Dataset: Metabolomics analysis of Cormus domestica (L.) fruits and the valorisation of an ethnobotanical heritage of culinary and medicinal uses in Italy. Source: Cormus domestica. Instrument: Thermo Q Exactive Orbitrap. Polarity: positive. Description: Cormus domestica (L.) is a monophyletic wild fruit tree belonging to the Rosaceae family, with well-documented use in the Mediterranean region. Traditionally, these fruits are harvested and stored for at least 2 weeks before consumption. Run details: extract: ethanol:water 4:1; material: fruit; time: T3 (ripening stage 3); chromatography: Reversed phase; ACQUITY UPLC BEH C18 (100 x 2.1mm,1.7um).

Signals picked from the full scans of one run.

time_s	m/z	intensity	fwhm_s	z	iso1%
29	144.0652	5.8e6	3	-	-
29	151.0386	5.7e6	4	-	-
29	123.0438	4.4e6	4	-	-
29	225.0752	3.8e6	4	-	-
29	235.0597	3.5e6	3	-	-
29	171.0760	3.2e6	2	-	-
29	135.0438	3.0e6	3	-	-
29	221.1127	2.9e6	2	-	-
29	201.0754	2.8e6	3	-	-
29	243.0857	2.5e6	3	-	-
29	126.0547	2.4e6	3	-	-
29	277.0914	2.3e6	3	-	-
29	207.0649	2.2e6	3	-	-
29	113.0706	2.2e6	1	-	-
29	157.0605	1.9e6	2	-	-
29	327.1284	1.9e6	3	-	-
29	287.0795	1.9e6	1	-	-
29	231.0859	1.8e6	3	-	-
29	132.0765	1.8e6	2	-	-
29	260.0526	1.6e6	1	-	-
29	177.0542	1.5e6	3	-	-
29	370.1701	1.4e6	3	-	-
29	150.0759	1.4e6	4	-	-
29	366.1391	1.4e6	2	-	-
29	205.0492	1.4e6	4	-	-
29	344.1438	1.2e6	3	-	-
29	81.2769	1.1e6	3	-	-
29	337.0525	9.0e6	2	-	-
29	123.0550	8.2e6	2	-	-
29	124.0391	6.5e6	2	-	-
29	296.1335	5.8e6	2	-	-
29	131.1176	5.7e6	2	-	-
29	295.1021	5.6e6	3	-	-
29	351.0682	5.4e6	2	-	-
29	144.1016	5.3e6	2	-	-
29	192.0862	5.0e6	3	-	-
29	278.1231	4.8e6	2	-	-
29	190.1434	4.5e6	2	-	-
29	161.0916	3.6e6	2	-	-
29	195.0647	3.0e6	3	-	-
